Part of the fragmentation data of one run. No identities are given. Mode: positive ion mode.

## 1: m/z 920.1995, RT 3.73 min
mz:794.3782 ab:1.000
mz:751.1102 ab:0.919
mz:745.3900 ab:0.887
mz:834.8900 ab:0.855
mz:291.1889 ab:0.839
mz:826.1025 ab:0.823
mz:800.8624 ab:0.807
mz:89.0630 ab:0.791
mz:265.2319 ab:0.791
mz:737.9626 ab:0.758
mz:728.3015 ab:0.726
mz:748.0733 ab:0.726
mz:664.2325 ab:0.709
mz:325.2108 ab:0.661
mz:708.8314 ab:0.661
mz:771.6179 ab:0.661
mz:790.6345 ab:0.661
mz:879.6608 ab:0.661
mz:323.1457 ab:0.645
mz:822.6951 ab:0.629
mz:780.6834 ab:0.613
mz:859.1702 ab:0.613
mz:805.7019 ab:0.597
mz:553.1261 ab:0.581
mz:641.0161 ab:0.581
mz:836.2059 ab:0.581
mz:523.7924 ab:0.564
mz:866.7322 ab:0.564
mz:904.9675 ab:0.564
mz:659.7828 ab:0.548
mz:367.1468 ab:0.516
mz:608.6516 ab:0.516
mz:819.1754 ab:0.516
mz:842.9390 ab:0.516
mz:91.9008 ab:0.500
mz:723.6685 ab:0.500

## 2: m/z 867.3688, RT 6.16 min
mz:453.1677 ab:1.000
mz:454.1699 ab:0.357
mz:455.1678 ab:0.248
mz:278.8208 ab:0.071
mz:419.1863 ab:0.069
mz:540.6831 ab:0.063
mz:376.8705 ab:0.061
mz:458.1687 ab:0.061
mz:791.2346 ab:0.057
mz:678.2731 ab:0.056
mz:203.0423 ab:0.055
mz:183.0803 ab:0.054
mz:584.7399 ab:0.053
mz:423.6792 ab:0.052
mz:649.0953 ab:0.051
mz:341.8734 ab:0.050
mz:399.8350 ab:0.050
mz:453.6803 ab:0.049
mz:450.8733 ab:0.048
mz:233.0275 ab:0.047
mz:435.8394 ab:0.046
mz:456.9591 ab:0.046
mz:545.0458 ab:0.046
mz:409.2986 ab:0.045
mz:452.9016 ab:0.045
mz:651.3154 ab:0.045
mz:775.1853 ab:0.045
mz:299.1569 ab:0.044
mz:564.8112 ab:0.044
mz:823.0050 ab:0.044
mz:593.8746 ab:0.043
mz:661.0104 ab:0.043
mz:455.3331 ab:0.042
mz:613.4440 ab:0.042
mz:689.4284 ab:0.042
mz:751.9838 ab:0.042

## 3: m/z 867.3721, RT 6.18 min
mz:453.1670 ab:1.000
mz:454.1710 ab:0.421
mz:455.1687 ab:0.169
mz:437.1917 ab:0.158
mz:443.0064 ab:0.100
mz:454.2255 ab:0.096
mz:438.2001 ab:0.095
mz:363.2615 ab:0.090
mz:415.0048 ab:0.077
mz:133.0936 ab:0.076
mz:381.8182 ab:0.076
mz:480.2453 ab:0.069
mz:140.0714 ab:0.068
mz:451.1349 ab:0.068
mz:645.1005 ab:0.068
mz:551.0722 ab:0.067
mz:416.2448 ab:0.065
mz:358.8047 ab:0.064
mz:451.2067 ab:0.062
mz:454.7520 ab:0.062
mz:616.0067 ab:0.062
mz:414.0334 ab:0.060
mz:742.5829 ab:0.058
mz:485.0490 ab:0.057
mz:862.5198 ab:0.057
mz:189.0916 ab:0.055
mz:282.1665 ab:0.055
mz:297.0701 ab:0.055
mz:524.7539 ab:0.055
mz:735.2936 ab:0.055
mz:757.0015 ab:0.055
mz:237.0745 ab:0.054
mz:592.1367 ab:0.054
mz:773.1830 ab:0.054
mz:849.2375 ab:0.054
mz:785.0121 ab:0.052

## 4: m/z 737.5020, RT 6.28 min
mz:737.5012 ab:1.000
mz:437.1930 ab:0.415
mz:158.9715 ab:0.153
mz:164.1381 ab:0.153
mz:393.0781 ab:0.151
mz:501.1636 ab:0.140
mz:175.1475 ab:0.132
mz:719.1360 ab:0.132
mz:305.2067 ab:0.130
mz:359.3390 ab:0.122
mz:467.1488 ab:0.122
mz:186.0152 ab:0.118
mz:538.3965 ab:0.115
mz:428.3474 ab:0.111
mz:674.1056 ab:0.111
mz:304.1727 ab:0.109
mz:415.1660 ab:0.107
mz:701.3207 ab:0.105
mz:433.1081 ab:0.103
mz:439.1898 ab:0.103
mz:441.2961 ab:0.103
mz:481.1597 ab:0.103
mz:579.6978 ab:0.103
mz:597.4879 ab:0.103
mz:666.2784 ab:0.103
mz:419.2588 ab:0.101
mz:716.1859 ab:0.101
mz:228.1403 ab:0.097
mz:407.2213 ab:0.095
mz:407.8835 ab:0.095
mz:252.9623 ab:0.093
mz:459.1492 ab:0.093
mz:504.0424 ab:0.089
mz:566.0149 ab:0.089
mz:568.1071 ab:0.089
mz:577.8375 ab:0.089

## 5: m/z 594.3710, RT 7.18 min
mz:184.0759 ab:1.000
mz:185.0761 ab:0.198
mz:293.2065 ab:0.188
mz:327.9616 ab:0.153
mz:186.0770 ab:0.149
mz:115.0452 ab:0.143
mz:475.2985 ab:0.139
mz:268.8205 ab:0.135
mz:305.2103 ab:0.133
mz:86.1013 ab:0.131
mz:323.2878 ab:0.127
mz:412.3143 ab:0.122
mz:322.2985 ab:0.118
mz:224.1014 ab:0.116
mz:317.9453 ab:0.116
mz:248.7209 ab:0.114
mz:279.1946 ab:0.114
mz:195.1769 ab:0.112
mz:269.0486 ab:0.112
mz:325.2601 ab:0.112
mz:221.1149 ab:0.108
mz:332.2195 ab:0.108
mz:377.2281 ab:0.108
mz:180.8993 ab:0.106
mz:338.1734 ab:0.106
mz:513.0690 ab:0.106
mz:136.9315 ab:0.104
mz:95.0986 ab:0.100
mz:348.2412 ab:0.100
mz:154.0894 ab:0.098
mz:510.3620 ab:0.098
mz:297.1201 ab:0.096
mz:322.2593 ab:0.096
mz:453.3254 ab:0.096
mz:125.0057 ab:0.094
mz:293.1731 ab:0.094

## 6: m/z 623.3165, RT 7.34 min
mz:184.0763 ab:1.000
mz:623.3203 ab:0.972
mz:341.3053 ab:0.581
mz:283.0207 ab:0.512
mz:461.2598 ab:0.338
mz:443.2558 ab:0.257
mz:265.0074 ab:0.196
mz:342.3045 ab:0.196
mz:462.2684 ab:0.172
mz:203.0555 ab:0.168
mz:423.0734 ab:0.144
mz:142.9489 ab:0.142
mz:249.2677 ab:0.140
mz:97.0491 ab:0.130
mz:176.9937 ab:0.130
mz:111.1268 ab:0.128
mz:605.2963 ab:0.123
mz:286.0999 ab:0.121
mz:461.9480 ab:0.121
mz:336.2619 ab:0.119
mz:185.0833 ab:0.117
mz:81.0760 ab:0.115
mz:393.1967 ab:0.115
mz:266.0130 ab:0.113
mz:444.3040 ab:0.113
mz:164.9556 ab:0.111
mz:201.1121 ab:0.111
mz:329.2132 ab:0.111
mz:357.0675 ab:0.111
mz:445.2522 ab:0.111
mz:527.1650 ab:0.111
mz:413.2488 ab:0.109
mz:182.0434 ab:0.107
mz:381.2549 ab:0.107
mz:467.2094 ab:0.107
mz:380.2774 ab:0.105

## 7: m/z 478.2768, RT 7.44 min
mz:341.3049 ab:1.000
mz:478.2781 ab:0.399
mz:310.3109 ab:0.243
mz:422.2132 ab:0.150
mz:341.3947 ab:0.132
mz:205.0804 ab:0.120
mz:103.0444 ab:0.115
mz:247.1157 ab:0.113
mz:310.3605 ab:0.113
mz:98.9833 ab:0.111
mz:111.1224 ab:0.111
mz:137.0666 ab:0.106
mz:181.0868 ab:0.106
mz:123.1306 ab:0.102
mz:97.1233 ab:0.100
mz:247.0938 ab:0.095
mz:204.9693 ab:0.093
mz:345.2325 ab:0.093
mz:476.3312 ab:0.093
mz:99.0941 ab:0.089
mz:216.0605 ab:0.089
mz:368.9464 ab:0.089
mz:107.0145 ab:0.088
mz:62.0854 ab:0.081
mz:301.1429 ab:0.081
mz:439.8351 ab:0.081
mz:355.1822 ab:0.079
mz:222.1102 ab:0.077
mz:295.1297 ab:0.075
mz:453.3697 ab:0.073
mz:475.2992 ab:0.073
mz:216.1219 ab:0.070
mz:224.8761 ab:0.066
mz:298.2729 ab:0.066
mz:434.1920 ab:0.066
mz:244.1685 ab:0.064

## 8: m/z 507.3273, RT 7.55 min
mz:507.3323 ab:1.000
mz:277.2194 ab:0.192
mz:421.2148 ab:0.180
mz:151.8185 ab:0.145
mz:149.0586 ab:0.143
mz:237.0343 ab:0.136
mz:141.0893 ab:0.134
mz:312.8101 ab:0.134
mz:112.0527 ab:0.126
mz:180.9025 ab:0.124
mz:449.2995 ab:0.124
mz:487.2396 ab:0.124
mz:301.1813 ab:0.120
mz:310.0144 ab:0.120
mz:303.0851 ab:0.118
mz:452.2030 ab:0.118
mz:466.1784 ab:0.114
mz:312.9458 ab:0.112
mz:142.0676 ab:0.103
mz:364.2049 ab:0.103
mz:372.1650 ab:0.103
mz:263.1856 ab:0.099
mz:297.8410 ab:0.099
mz:431.1454 ab:0.099
mz:301.1365 ab:0.097
mz:376.3258 ab:0.097
mz:171.0885 ab:0.095
mz:230.0960 ab:0.095
mz:302.1411 ab:0.095
mz:407.2414 ab:0.095
mz:155.0725 ab:0.093
mz:321.2334 ab:0.093
mz:385.1722 ab:0.093
mz:307.2312 ab:0.091
mz:389.2332 ab:0.091
mz:296.8778 ab:0.089

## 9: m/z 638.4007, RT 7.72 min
mz:184.0755 ab:1.000
mz:140.0851 ab:0.097
mz:125.1060 ab:0.092
mz:281.1683 ab:0.092
mz:143.8484 ab:0.091
mz:322.2350 ab:0.084
mz:147.1161 ab:0.082
mz:240.8410 ab:0.082
mz:339.2935 ab:0.082
mz:125.0044 ab:0.081
mz:339.1910 ab:0.081
mz:315.2227 ab:0.080
mz:325.2106 ab:0.080
mz:364.2508 ab:0.080
mz:341.3256 ab:0.079
mz:349.2641 ab:0.079
mz:177.9257 ab:0.078
mz:309.1257 ab:0.078
mz:559.1307 ab:0.078
mz:335.2551 ab:0.076
mz:240.1012 ab:0.075
mz:362.2421 ab:0.071
mz:395.3194 ab:0.071
mz:177.0941 ab:0.069
mz:345.2511 ab:0.069
mz:421.2714 ab:0.066
mz:185.0777 ab:0.065
mz:167.0641 ab:0.064
mz:53.0548 ab:0.063
mz:193.0752 ab:0.063
mz:311.2928 ab:0.063
mz:433.1946 ab:0.063
mz:313.2141 ab:0.060
mz:338.1229 ab:0.060
mz:164.9360 ab:0.059
mz:295.2187 ab:0.059

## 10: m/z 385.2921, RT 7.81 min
mz:385.2914 ab:1.000
mz:324.3242 ab:0.310
mz:325.3258 ab:0.161
mz:327.0775 ab:0.099
mz:109.1093 ab:0.082
mz:83.0584 ab:0.080
mz:124.0946 ab:0.080
mz:148.0897 ab:0.080
mz:383.4201 ab:0.080
mz:149.1365 ab:0.079
mz:171.1824 ab:0.079
mz:281.0757 ab:0.076
mz:217.0206 ab:0.075
mz:346.7754 ab:0.075
mz:125.1041 ab:0.071
mz:231.2073 ab:0.068
mz:237.1204 ab:0.068
mz:219.1723 ab:0.067
mz:327.2256 ab:0.063
mz:382.4438 ab:0.063
mz:205.0981 ab:0.062
mz:324.1476 ab:0.061
mz:322.3036 ab:0.059
mz:209.1143 ab:0.058
mz:314.2184 ab:0.058
mz:373.2325 ab:0.058
mz:311.1288 ab:0.055
mz:173.1019 ab:0.054
mz:177.0919 ab:0.054
mz:177.1660 ab:0.054
mz:323.2821 ab:0.051
mz:324.3803 ab:0.051
mz:341.1864 ab:0.051
mz:307.2212 ab:0.049
mz:343.2198 ab:0.049
mz:315.3082 ab:0.047

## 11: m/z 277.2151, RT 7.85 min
mz:149.0271 ab:1.000
mz:204.1031 ab:0.150
mz:219.1752 ab:0.135
mz:178.0905 ab:0.133
mz:93.0394 ab:0.132
mz:121.0313 ab:0.107
mz:107.0888 ab:0.105
mz:150.0311 ab:0.105
mz:149.1170 ab:0.103
mz:150.0993 ab:0.102
mz:174.9005 ab:0.102
mz:105.0723 ab:0.098
mz:158.0757 ab:0.098
mz:166.0000 ab:0.098
mz:185.0488 ab:0.096
mz:192.0915 ab:0.096
mz:128.0672 ab:0.090
mz:179.0893 ab:0.090
mz:189.0696 ab:0.088
mz:233.1302 ab:0.088
mz:239.1079 ab:0.086
mz:191.1003 ab:0.081
mz:118.0778 ab:0.077
mz:236.8846 ab:0.070
mz:143.0582 ab:0.062
mz:92.0668 ab:0.060
mz:203.0874 ab:0.047

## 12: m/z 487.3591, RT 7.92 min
mz:487.3610 ab:1.000
mz:184.0709 ab:0.264
mz:85.9026 ab:0.214
mz:123.0866 ab:0.173
mz:178.1034 ab:0.171
mz:186.0693 ab:0.165
mz:168.1141 ab:0.163
mz:211.1279 ab:0.163
mz:242.2777 ab:0.160
mz:197.0870 ab:0.150
mz:371.1514 ab:0.150
mz:410.1103 ab:0.142
mz:277.2126 ab:0.140
mz:145.0692 ab:0.137
mz:153.1315 ab:0.137
mz:308.0258 ab:0.137
mz:373.2008 ab:0.137
mz:251.1097 ab:0.134
mz:273.1173 ab:0.129
mz:371.1837 ab:0.129
mz:293.1697 ab:0.127
mz:441.0953 ab:0.127
mz:291.7487 ab:0.124
mz:445.2842 ab:0.124
mz:177.1286 ab:0.119
mz:265.1056 ab:0.116
mz:291.2261 ab:0.116
mz:357.3143 ab:0.111
mz:305.2516 ab:0.106
mz:371.0956 ab:0.103
mz:375.3351 ab:0.101
mz:131.0488 ab:0.096
mz:201.1597 ab:0.096
mz:287.1427 ab:0.096
mz:385.1806 ab:0.093
mz:387.1493 ab:0.093

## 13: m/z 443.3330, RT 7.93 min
mz:443.3338 ab:1.000
mz:142.9487 ab:0.116
mz:162.1272 ab:0.116
mz:348.1790 ab:0.110
mz:426.1161 ab:0.108
mz:226.1450 ab:0.106
mz:236.0376 ab:0.102
mz:242.8690 ab:0.102
mz:341.0755 ab:0.102
mz:314.1332 ab:0.099
mz:347.1449 ab:0.095
mz:441.0871 ab:0.095
mz:279.1588 ab:0.093
mz:344.2105 ab:0.093
mz:396.1460 ab:0.093
mz:305.1059 ab:0.091
mz:208.1349 ab:0.089
mz:231.0769 ab:0.085
mz:319.2234 ab:0.083
mz:348.2903 ab:0.083
mz:174.9922 ab:0.081
mz:167.0771 ab:0.078
mz:219.1042 ab:0.078
mz:320.6990 ab:0.078
mz:441.2610 ab:0.078
mz:405.2420 ab:0.074
mz:232.2084 ab:0.070
mz:405.1899 ab:0.068
mz:227.1415 ab:0.064
mz:287.0215 ab:0.055
mz:191.2430 ab:0.053
mz:194.1319 ab:0.051
mz:281.0284 ab:0.051

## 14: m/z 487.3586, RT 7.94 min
mz:487.3600 ab:1.000
mz:164.9309 ab:0.198
mz:125.0016 ab:0.143
mz:282.1859 ab:0.136
mz:217.0670 ab:0.122
mz:81.0776 ab:0.112
mz:318.8577 ab:0.112
mz:418.7865 ab:0.112
mz:253.1108 ab:0.104
mz:114.0647 ab:0.101
mz:140.0781 ab:0.101
mz:311.2789 ab:0.101
mz:275.1942 ab:0.096
mz:149.0998 ab:0.094
mz:314.2424 ab:0.092
mz:175.1106 ab:0.091
mz:234.1175 ab:0.087
mz:241.1096 ab:0.087
mz:356.2143 ab:0.087
mz:132.0954 ab:0.086
mz:359.1880 ab:0.086
mz:195.9362 ab:0.081
mz:287.0586 ab:0.081
mz:469.8075 ab:0.081
mz:179.1050 ab:0.076
mz:236.1353 ab:0.076
mz:252.1645 ab:0.076
mz:215.0921 ab:0.072
mz:222.0061 ab:0.072
mz:314.9577 ab:0.072
mz:352.2374 ab:0.072
mz:224.1020 ab:0.070
mz:340.2720 ab:0.070
mz:261.1589 ab:0.069
mz:263.1544 ab:0.067
mz:269.0721 ab:0.067

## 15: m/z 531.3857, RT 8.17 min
mz:531.3821 ab:1.000
mz:249.1930 ab:0.179
mz:311.1352 ab:0.177
mz:164.9375 ab:0.155
mz:113.1008 ab:0.139
mz:144.9472 ab:0.139
mz:86.1091 ab:0.126
mz:473.2131 ab:0.124
mz:233.1726 ab:0.122
mz:293.1629 ab:0.120
mz:239.0184 ab:0.118
mz:245.1544 ab:0.115
mz:225.1149 ab:0.111
mz:411.2786 ab:0.111
mz:140.0687 ab:0.109
mz:283.2555 ab:0.107
mz:382.1670 ab:0.107
mz:332.0030 ab:0.105
mz:456.3845 ab:0.105
mz:528.3196 ab:0.105
mz:359.2144 ab:0.102
mz:161.0282 ab:0.100
mz:277.2127 ab:0.100
mz:355.2957 ab:0.100
mz:289.2011 ab:0.096
mz:441.2458 ab:0.096
mz:333.8419 ab:0.094
mz:446.3420 ab:0.094
mz:469.3208 ab:0.094
mz:320.9126 ab:0.091
mz:228.7531 ab:0.089
mz:408.2929 ab:0.089
mz:396.2449 ab:0.087
mz:222.9578 ab:0.085
mz:181.0896 ab:0.083
mz:341.1747 ab:0.083

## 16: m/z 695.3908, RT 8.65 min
mz:695.3923 ab:1.000
mz:351.2637 ab:0.162
mz:199.1515 ab:0.149
mz:244.0937 ab:0.149
mz:185.0806 ab:0.140
mz:222.1597 ab:0.136
mz:161.1388 ab:0.134
mz:246.1321 ab:0.134
mz:345.2247 ab:0.132
mz:413.3080 ab:0.132
mz:635.3854 ab:0.127
mz:359.1572 ab:0.125
mz:295.1738 ab:0.121
mz:230.1376 ab:0.118
mz:369.2897 ab:0.118
mz:265.1019 ab:0.116
mz:486.4314 ab:0.116
mz:347.1405 ab:0.114
mz:325.1850 ab:0.112
mz:372.2484 ab:0.112
mz:418.8304 ab:0.112
mz:308.2870 ab:0.110
mz:409.2848 ab:0.110
mz:691.3370 ab:0.110
mz:113.1091 ab:0.107
mz:354.8456 ab:0.107
mz:336.2587 ab:0.105
mz:347.2813 ab:0.105
mz:634.3837 ab:0.105
mz:343.2148 ab:0.103
mz:407.2484 ab:0.103
mz:184.0922 ab:0.101
mz:413.2110 ab:0.101
mz:165.1247 ab:0.096
mz:284.1689 ab:0.096
mz:506.4718 ab:0.096

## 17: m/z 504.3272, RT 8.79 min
mz:504.3285 ab:1.000
mz:208.1368 ab:0.291
mz:392.2058 ab:0.291
mz:236.1284 ab:0.270
mz:390.1860 ab:0.223
mz:502.3172 ab:0.219
mz:197.0811 ab:0.196
mz:332.1875 ab:0.151
mz:322.2418 ab:0.146
mz:390.2606 ab:0.146
mz:83.0545 ab:0.142
mz:181.1229 ab:0.140
mz:391.1997 ab:0.136
mz:235.1342 ab:0.126
mz:236.1594 ab:0.126
mz:190.1310 ab:0.124
mz:111.0805 ab:0.120
mz:395.2795 ab:0.120
mz:121.0704 ab:0.117
mz:237.1502 ab:0.117
mz:279.1152 ab:0.117
mz:405.1814 ab:0.117
mz:415.3516 ab:0.117
mz:433.3349 ab:0.117
mz:219.1333 ab:0.113
mz:326.2794 ab:0.113
mz:473.1952 ab:0.113
mz:121.0332 ab:0.111
mz:189.0958 ab:0.111
mz:417.2900 ab:0.111
mz:444.3159 ab:0.111
mz:150.1329 ab:0.109
mz:233.2117 ab:0.107
mz:241.1062 ab:0.105
mz:161.1516 ab:0.103
mz:164.1276 ab:0.103

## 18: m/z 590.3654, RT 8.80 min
mz:590.3643 ab:1.000
mz:223.0929 ab:0.323
mz:531.3542 ab:0.311
mz:280.1548 ab:0.267
mz:530.3409 ab:0.233
mz:391.2076 ab:0.198
mz:472.8709 ab:0.191
mz:294.8394 ab:0.168
mz:308.9297 ab:0.162
mz:88.0584 ab:0.160
mz:471.3333 ab:0.160
mz:234.1515 ab:0.158
mz:418.2247 ab:0.156
mz:404.3296 ab:0.151
mz:478.2456 ab:0.149
mz:260.0996 ab:0.143
mz:321.2342 ab:0.143
mz:114.0539 ab:0.141
mz:160.8918 ab:0.137
mz:399.1996 ab:0.137
mz:272.2373 ab:0.134
mz:314.2632 ab:0.132
mz:126.0548 ab:0.130
mz:459.3358 ab:0.130
mz:262.1527 ab:0.128
mz:197.1147 ab:0.126
mz:363.1693 ab:0.124
mz:470.3527 ab:0.124
mz:191.1410 ab:0.122
mz:198.1067 ab:0.122
mz:235.1372 ab:0.122
mz:336.9102 ab:0.122
mz:413.3002 ab:0.122
mz:205.0902 ab:0.120
mz:482.2713 ab:0.120
mz:217.1106 ab:0.118

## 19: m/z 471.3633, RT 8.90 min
mz:471.3617 ab:1.000
mz:133.1070 ab:0.178
mz:201.1211 ab:0.156
mz:239.1196 ab:0.154
mz:281.1949 ab:0.154
mz:177.1126 ab:0.147
mz:161.1390 ab:0.143
mz:124.0920 ab:0.138
mz:411.1735 ab:0.138
mz:136.1188 ab:0.131
mz:333.2753 ab:0.126
mz:287.0954 ab:0.124
mz:145.1075 ab:0.119
mz:242.2002 ab:0.119
mz:287.1392 ab:0.115
mz:354.1125 ab:0.115
mz:369.2597 ab:0.115
mz:187.0955 ab:0.112
mz:269.0817 ab:0.112
mz:167.1078 ab:0.110
mz:259.1421 ab:0.107
mz:427.3107 ab:0.107
mz:440.3231 ab:0.107
mz:184.8997 ab:0.105
mz:281.0949 ab:0.105
mz:189.0582 ab:0.103
mz:203.9717 ab:0.103
mz:130.0858 ab:0.100
mz:215.1558 ab:0.098
mz:289.0793 ab:0.098
mz:318.1764 ab:0.098
mz:373.2736 ab:0.098
mz:86.0998 ab:0.096
mz:163.1183 ab:0.093
mz:324.2255 ab:0.093
mz:433.2565 ab:0.093

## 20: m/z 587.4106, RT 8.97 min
mz:587.4064 ab:1.000
mz:421.2515 ab:0.666
mz:585.3811 ab:0.445
mz:585.4448 ab:0.204
mz:528.3253 ab:0.176
mz:262.1467 ab:0.171
mz:415.2019 ab:0.152
mz:530.3442 ab:0.148
mz:162.1043 ab:0.144
mz:95.0581 ab:0.137
mz:280.1544 ab:0.135
mz:244.1367 ab:0.133
mz:190.1558 ab:0.130
mz:174.1359 ab:0.126
mz:206.1692 ab:0.124
mz:129.0676 ab:0.122
mz:250.1561 ab:0.122
mz:421.3145 ab:0.122
mz:207.1313 ab:0.120
mz:395.3271 ab:0.116
mz:403.3152 ab:0.114
mz:528.4195 ab:0.111
mz:584.0845 ab:0.111
mz:318.2153 ab:0.109
mz:279.1818 ab:0.107
mz:116.0731 ab:0.105
mz:294.2119 ab:0.105
mz:357.2990 ab:0.103
mz:419.9504 ab:0.103
mz:577.5978 ab:0.103
mz:270.2405 ab:0.101
mz:279.1585 ab:0.101
mz:135.0518 ab:0.099
mz:223.1446 ab:0.099
mz:235.1008 ab:0.099
mz:302.1442 ab:0.099

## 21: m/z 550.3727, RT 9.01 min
mz:550.3699 ab:1.000
mz:378.2259 ab:0.380
mz:304.1514 ab:0.287
mz:336.1829 ab:0.276
mz:276.1612 ab:0.242
mz:434.2903 ab:0.217
mz:419.2791 ab:0.181
mz:172.0594 ab:0.179
mz:203.1350 ab:0.172
mz:111.0868 ab:0.167
mz:224.0214 ab:0.167
mz:113.0669 ab:0.152
mz:299.1833 ab:0.147
mz:258.1414 ab:0.145
mz:150.0282 ab:0.140
mz:177.1152 ab:0.136
mz:264.8561 ab:0.136
mz:313.1788 ab:0.136
mz:436.2986 ab:0.136
mz:263.2282 ab:0.134
mz:277.1683 ab:0.134
mz:107.0926 ab:0.131
mz:175.1419 ab:0.131
mz:364.1663 ab:0.131
mz:379.2321 ab:0.131
mz:491.3323 ab:0.131
mz:547.3880 ab:0.131
mz:117.0968 ab:0.129
mz:364.1928 ab:0.129
mz:223.0600 ab:0.127
mz:253.1358 ab:0.124
mz:299.0640 ab:0.124
mz:133.0886 ab:0.122
mz:164.9307 ab:0.122
mz:251.1819 ab:0.120
mz:355.0720 ab:0.118

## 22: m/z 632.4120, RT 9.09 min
mz:632.4108 ab:1.000
mz:572.3936 ab:0.184
mz:460.2649 ab:0.162
mz:576.3833 ab:0.158
mz:348.1428 ab:0.150
mz:630.3925 ab:0.144
mz:520.2861 ab:0.120
mz:351.2498 ab:0.118
mz:521.2990 ab:0.096
mz:269.1054 ab:0.092
mz:490.8972 ab:0.089
mz:279.0926 ab:0.085
mz:333.2735 ab:0.085
mz:179.0792 ab:0.082
mz:229.1051 ab:0.081
mz:139.0849 ab:0.079
mz:629.5166 ab:0.079
mz:184.0738 ab:0.078
mz:519.1491 ab:0.078
mz:313.1197 ab:0.076
mz:407.1774 ab:0.075
mz:460.3257 ab:0.074
mz:391.2596 ab:0.073
mz:242.9126 ab:0.072
mz:390.8743 ab:0.072
mz:463.2903 ab:0.072
mz:331.2359 ab:0.070
mz:363.3179 ab:0.070
mz:568.9605 ab:0.070
mz:61.0454 ab:0.069
mz:310.2630 ab:0.069
mz:411.2911 ab:0.069
mz:589.4109 ab:0.069
mz:217.0672 ab:0.068
mz:318.8296 ab:0.068
mz:240.9061 ab:0.067

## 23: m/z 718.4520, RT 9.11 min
mz:718.4520 ab:1.000
mz:715.4524 ab:0.219
mz:658.4271 ab:0.217
mz:607.3342 ab:0.211
mz:334.1784 ab:0.186
mz:716.4578 ab:0.180
mz:546.3086 ab:0.162
mz:659.4381 ab:0.151
mz:335.2420 ab:0.149
mz:486.2828 ab:0.142
mz:184.0758 ab:0.134
mz:660.4133 ab:0.134
mz:123.1266 ab:0.125
mz:176.1409 ab:0.123
mz:307.1793 ab:0.123
mz:263.0904 ab:0.120
mz:377.2973 ab:0.120
mz:385.3687 ab:0.118
mz:211.8886 ab:0.116
mz:547.2877 ab:0.114
mz:598.4138 ab:0.114
mz:378.3148 ab:0.110
mz:237.1662 ab:0.108
mz:283.0753 ab:0.107
mz:391.3346 ab:0.107
mz:349.2294 ab:0.103
mz:445.3564 ab:0.103
mz:278.1837 ab:0.101
mz:441.3300 ab:0.101
mz:401.2669 ab:0.099
mz:150.9382 ab:0.097
mz:214.1603 ab:0.097
mz:279.1526 ab:0.097
mz:447.2126 ab:0.097
mz:315.1175 ab:0.096
mz:367.2808 ab:0.096

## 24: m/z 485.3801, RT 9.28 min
mz:485.3800 ab:1.000
mz:395.2171 ab:0.185
mz:127.0456 ab:0.149
mz:284.3072 ab:0.147
mz:126.0595 ab:0.135
mz:97.1059 ab:0.127
mz:211.1224 ab:0.127
mz:189.0531 ab:0.125
mz:483.3774 ab:0.125
mz:167.1440 ab:0.119
mz:125.0973 ab:0.117
mz:196.0282 ab:0.117
mz:147.0488 ab:0.115
mz:374.2619 ab:0.113
mz:447.3004 ab:0.113
mz:483.0060 ab:0.113
mz:341.2998 ab:0.109
mz:389.2333 ab:0.105
mz:317.1954 ab:0.103
mz:240.1121 ab:0.101
mz:425.2388 ab:0.099
mz:95.0563 ab:0.097
mz:451.1681 ab:0.097
mz:171.1068 ab:0.095
mz:183.0074 ab:0.095
mz:189.1542 ab:0.095
mz:483.3214 ab:0.095
mz:358.3149 ab:0.093
mz:149.1364 ab:0.091
mz:147.0826 ab:0.089
mz:179.1184 ab:0.089
mz:236.9977 ab:0.089
mz:442.3032 ab:0.089
mz:349.1889 ab:0.087
mz:483.2682 ab:0.087
mz:458.3234 ab:0.085

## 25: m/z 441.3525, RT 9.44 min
mz:441.3525 ab:1.000
mz:355.1267 ab:0.132
mz:279.2348 ab:0.126
mz:301.2256 ab:0.119
mz:135.1072 ab:0.116
mz:121.1076 ab:0.112
mz:302.0542 ab:0.112
mz:153.0895 ab:0.109
mz:276.2699 ab:0.107
mz:169.1619 ab:0.105
mz:200.8636 ab:0.105
mz:158.1078 ab:0.103
mz:292.2681 ab:0.101
mz:109.0681 ab:0.100
mz:178.0210 ab:0.100
mz:197.0505 ab:0.100
mz:345.0551 ab:0.098
mz:142.9509 ab:0.096
mz:439.4182 ab:0.096
mz:159.1217 ab:0.094
mz:213.1340 ab:0.094
mz:243.2158 ab:0.093
mz:361.1569 ab:0.093
mz:206.7804 ab:0.091
mz:397.3135 ab:0.091
mz:295.1570 ab:0.089
mz:311.1488 ab:0.089
mz:424.3857 ab:0.087
mz:167.0322 ab:0.085
mz:185.1646 ab:0.085
mz:193.1497 ab:0.084
mz:382.3959 ab:0.084
mz:281.1581 ab:0.080
mz:219.0510 ab:0.078
mz:423.3871 ab:0.078
mz:417.2904 ab:0.075

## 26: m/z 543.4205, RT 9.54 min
mz:543.4194 ab:1.000
mz:183.0647 ab:0.348
mz:370.2602 ab:0.229
mz:185.0809 ab:0.195
mz:156.0695 ab:0.178
mz:482.3956 ab:0.167
mz:241.2052 ab:0.135
mz:240.1229 ab:0.128
mz:194.1429 ab:0.124
mz:201.0745 ab:0.122
mz:334.6958 ab:0.117
mz:174.0836 ab:0.114
mz:407.1889 ab:0.114
mz:421.4021 ab:0.114
mz:298.1942 ab:0.112
mz:225.0701 ab:0.110
mz:167.0668 ab:0.109
mz:303.1125 ab:0.109
mz:262.0913 ab:0.107
mz:373.1394 ab:0.107
mz:235.1039 ab:0.105
mz:209.0448 ab:0.102
mz:371.2614 ab:0.102
mz:311.3043 ab:0.100
mz:523.2601 ab:0.100
mz:107.9687 ab:0.098
mz:398.2971 ab:0.097
mz:163.0777 ab:0.095
mz:169.0845 ab:0.095
mz:299.1664 ab:0.095
mz:227.0545 ab:0.093
mz:137.1319 ab:0.091
mz:324.2435 ab:0.091
mz:436.3945 ab:0.091
mz:212.1382 ab:0.090
mz:133.0795 ab:0.088

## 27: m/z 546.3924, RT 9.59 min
mz:185.0818 ab:1.000
mz:167.0723 ab:0.970
mz:183.0685 ab:0.758
mz:434.2593 ab:0.716
mz:544.4225 ab:0.670
mz:543.4214 ab:0.565
mz:437.2131 ab:0.515
mz:544.5194 ab:0.420
mz:432.2341 ab:0.406
mz:543.3846 ab:0.383
mz:186.0878 ab:0.356
mz:325.0885 ab:0.352
mz:490.3139 ab:0.330
mz:195.1021 ab:0.296
mz:275.2015 ab:0.277
mz:191.0695 ab:0.269
mz:544.3533 ab:0.269
mz:227.1411 ab:0.261
mz:184.0941 ab:0.254
mz:121.0660 ab:0.243
mz:503.3632 ab:0.227
mz:177.0992 ab:0.224
mz:213.0730 ab:0.224
mz:156.0773 ab:0.220
mz:238.1000 ab:0.220
mz:258.1269 ab:0.220
mz:197.0867 ab:0.216
mz:123.0468 ab:0.212
mz:139.0799 ab:0.212
mz:187.0899 ab:0.208
mz:209.0807 ab:0.208
mz:251.1724 ab:0.208
mz:80.9576 ab:0.205
mz:171.0908 ab:0.205
mz:160.0683 ab:0.201
mz:242.1165 ab:0.201

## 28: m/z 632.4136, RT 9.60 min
mz:632.4158 ab:1.000
mz:572.3914 ab:0.376
mz:293.1720 ab:0.318
mz:308.1516 ab:0.197
mz:291.1488 ab:0.159
mz:248.1300 ab:0.147
mz:216.1363 ab:0.145
mz:266.1396 ab:0.136
mz:516.3394 ab:0.124
mz:573.3976 ab:0.120
mz:630.4062 ab:0.116
mz:124.0554 ab:0.114
mz:203.1357 ab:0.114
mz:169.0451 ab:0.109
mz:87.0500 ab:0.107
mz:630.4601 ab:0.104
mz:221.1455 ab:0.103
mz:314.1586 ab:0.103
mz:461.2714 ab:0.103
mz:280.1700 ab:0.100
mz:294.0424 ab:0.100
mz:281.1390 ab:0.099
mz:518.2749 ab:0.099
mz:144.0849 ab:0.096
mz:290.1399 ab:0.096
mz:460.2628 ab:0.090
mz:99.0865 ab:0.089
mz:212.1058 ab:0.089
mz:417.9459 ab:0.089
mz:175.0689 ab:0.087
mz:236.1420 ab:0.086
mz:274.1406 ab:0.086
mz:291.1725 ab:0.086
mz:125.1054 ab:0.084
mz:252.1572 ab:0.084
mz:286.1506 ab:0.084

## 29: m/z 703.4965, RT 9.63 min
mz:703.4956 ab:1.000
mz:311.2952 ab:0.186
mz:291.2372 ab:0.184
mz:477.4182 ab:0.149
mz:283.1492 ab:0.135
mz:184.0767 ab:0.133
mz:345.2338 ab:0.129
mz:140.0715 ab:0.127
mz:107.0910 ab:0.124
mz:642.4177 ab:0.122
mz:153.0582 ab:0.120
mz:531.3914 ab:0.118
mz:349.1747 ab:0.116
mz:453.0541 ab:0.116
mz:359.1552 ab:0.114
mz:399.3106 ab:0.113
mz:273.8545 ab:0.111
mz:224.0208 ab:0.109
mz:263.0939 ab:0.109
mz:189.0534 ab:0.107
mz:425.3298 ab:0.107
mz:304.1457 ab:0.105
mz:415.2602 ab:0.105
mz:701.4343 ab:0.105
mz:46.0676 ab:0.103
mz:350.0891 ab:0.102
mz:701.3797 ab:0.102
mz:315.1884 ab:0.100
mz:322.2467 ab:0.100
mz:406.3443 ab:0.100
mz:173.0628 ab:0.098
mz:301.0648 ab:0.098
mz:145.1080 ab:0.096
mz:166.1359 ab:0.096
mz:361.3148 ab:0.096
mz:444.1412 ab:0.096

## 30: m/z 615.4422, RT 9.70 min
mz:615.4440 ab:1.000
mz:89.0658 ab:0.163
mz:101.0760 ab:0.108
mz:613.4003 ab:0.105
mz:177.0928 ab:0.099
mz:612.3845 ab:0.096
mz:333.1812 ab:0.095
mz:46.9008 ab:0.091
mz:358.0814 ab:0.085
mz:237.1115 ab:0.082
mz:248.1263 ab:0.079
mz:369.2868 ab:0.078
mz:193.1306 ab:0.077
mz:247.2116 ab:0.076
mz:144.0750 ab:0.074
mz:188.0512 ab:0.074
mz:503.6095 ab:0.074
mz:124.0899 ab:0.073
mz:132.1046 ab:0.072
mz:177.1123 ab:0.072
mz:229.0960 ab:0.072
mz:321.2475 ab:0.072
mz:473.0576 ab:0.072
mz:239.1445 ab:0.070
mz:311.2860 ab:0.070
mz:612.8273 ab:0.070
mz:175.0949 ab:0.069
mz:445.2551 ab:0.069
mz:419.2912 ab:0.068
mz:526.5074 ab:0.068
mz:281.1985 ab:0.066
mz:528.3381 ab:0.066
mz:123.0845 ab:0.065
mz:147.0921 ab:0.065
mz:260.9438 ab:0.065
mz:291.2364 ab:0.065

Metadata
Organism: Mus musculus
MS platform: maXis
Preparation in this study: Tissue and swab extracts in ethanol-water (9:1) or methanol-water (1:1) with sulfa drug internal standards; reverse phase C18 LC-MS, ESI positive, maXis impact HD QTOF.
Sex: female
Extract: ethanol-water (9:1)
Method: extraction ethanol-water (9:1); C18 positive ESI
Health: healthy
Genotype: specific pathogen free
Title: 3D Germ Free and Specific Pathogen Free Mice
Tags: mouse
